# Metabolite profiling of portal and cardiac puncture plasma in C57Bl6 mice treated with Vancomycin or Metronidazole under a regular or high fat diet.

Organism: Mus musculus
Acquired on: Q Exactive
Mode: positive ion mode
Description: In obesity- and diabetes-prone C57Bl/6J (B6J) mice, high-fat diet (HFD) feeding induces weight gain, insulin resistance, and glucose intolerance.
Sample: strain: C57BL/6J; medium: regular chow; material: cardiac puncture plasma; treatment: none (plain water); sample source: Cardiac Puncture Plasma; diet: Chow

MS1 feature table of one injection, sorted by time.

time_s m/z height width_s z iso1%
103 313.319 2.3e5 4 - -
103 429.270 1.9e5 3 - -
103 289.192 1.7e5 3 - -
103 499.323 6.1e5 4 1 30
103 646.535 4.1e5 3 1 55
103 453.243 3.5e5 5 - -
103 534.361 2.8e6 4 1 29
103 522.235 5.9e5 4 1 25
103 203.090 3.7e5 4 - -
103 606.344 2.5e5 4 - -
103 478.202 2.3e5 4 - -
103 414.254 2.2e5 4 - -
103 503.318 2.2e6 4 1 26
103 399.235 1.6e6 3 1 19
103 277.126 1.2e6 4 1 14
103 488.319 1.0e6 5 1 33
103 439.227 1.0e6 3 1 29
103 458.270 6.6e5 2 1 33
103 449.146 6.2e5 4 1 27
103 317.193 6.0e5 5 1 19
103 448.323 5.6e5 4 1 28
103 672.269 4.6e5 3 1 26
103 345.225 3.8e5 3 - -
103 415.186 2.9e5 3 - -
103 502.262 2.2e5 8 - -
103 219.194 1.8e5 4 - -
104 334.220 5.9e5 5 - -
104 362.251 3.6e5 3 - -
104 294.152 2.8e5 4 - -
104 478.231 2.0e5 2 - -
104 525.300 2.3e6 3 1 29
104 465.243 5.7e5 3 1 30
104 313.235 5.1e5 5 - -
104 388.157 4.8e5 4 1 26
104 306.189 4.8e5 4 - -
104 399.271 3.6e5 3 - -
104 451.228 3.5e5 3 1 39
104 518.331 3.1e5 3 - -
104 331.209 3.1e5 3 - -
104 157.049 2.6e5 5 - -
104 404.260 2.3e5 4 - -
104 317.208 2.0e5 3 - -
104 687.295 1.9e5 4 - -
104 489.303 2.3e6 3 1 25
104 648.624 1.9e6 3 1 52
104 385.219 1.1e6 3 1 24
104 511.285 1.0e6 2 1 29
104 671.266 9.6e5 3 - -
104 474.303 9.3e5 4 - -
104 425.212 8.1e5 3 1 25
104 650.639 7.6e5 3 1 43
104 630.613 5.4e5 3 1 42
104 437.211 5.0e5 5 - -
104 411.234 2.9e5 4 - -
104 438.194 2.8e5 5 - -
104 348.235 2.6e5 5 - -
104 390.245 2.6e5 4 - -
104 606.417 2.4e5 3 - -
104 269.209 2.4e5 6 - -
104 265.178 2.3e5 8 - -
104 388.266 2.1e5 4 - -
104 634.608 2.0e5 3 - -
104 374.251 1.9e5 4 - -
104 632.628 1.8e5 3 - -
104 471.292 1.8e6 3 1 34
104 267.170 1.7e6 3 1 12
104 461.291 1.6e6 5 - -
104 360.235 1.4e6 4 1 22
104 497.269 1.3e6 3 1 28
104 622.608 1.0e6 3 1 45
104 285.288 7.3e5 4 1 23
104 411.196 6.1e5 2 - -
104 597.266 4.9e5 3 1 48
104 430.240 4.3e5 5 1 28
104 331.245 4.3e5 3 - -
104 636.624 3.3e5 3 1 51
104 397.218 3.0e5 5 - -
104 655.270 2.4e5 6 - -
104 476.215 1.9e5 4 - -
104 398.201 1.8e5 3 - -
104 656.275 1.8e5 4 - -
105 317.230 1.1e6 4 1 17
105 420.293 8.3e5 4 1 21
105 299.219 8.2e5 4 1 21
105 431.297 7.4e5 5 - -
105 385.256 6.6e5 3 - -
105 371.204 5.7e5 3 - -
105 329.147 5.0e5 5 - -
105 657.250 4.9e5 4 1 52
105 397.181 3.2e5 3 - -
105 646.608 2.9e5 3 1 40
105 103.800 2.9e5 4 - -
105 604.598 2.8e5 4 - -
105 211.108 2.8e5 3 - -
105 403.266 6.1e5 4 - -
105 620.592 3.9e5 3 1 50
105 272.184 2.6e5 5 - -
105 365.192 1.7e5 2 - -
105 156.137 1.0e6 3 - -
105 256.189 9.1e5 4 - -
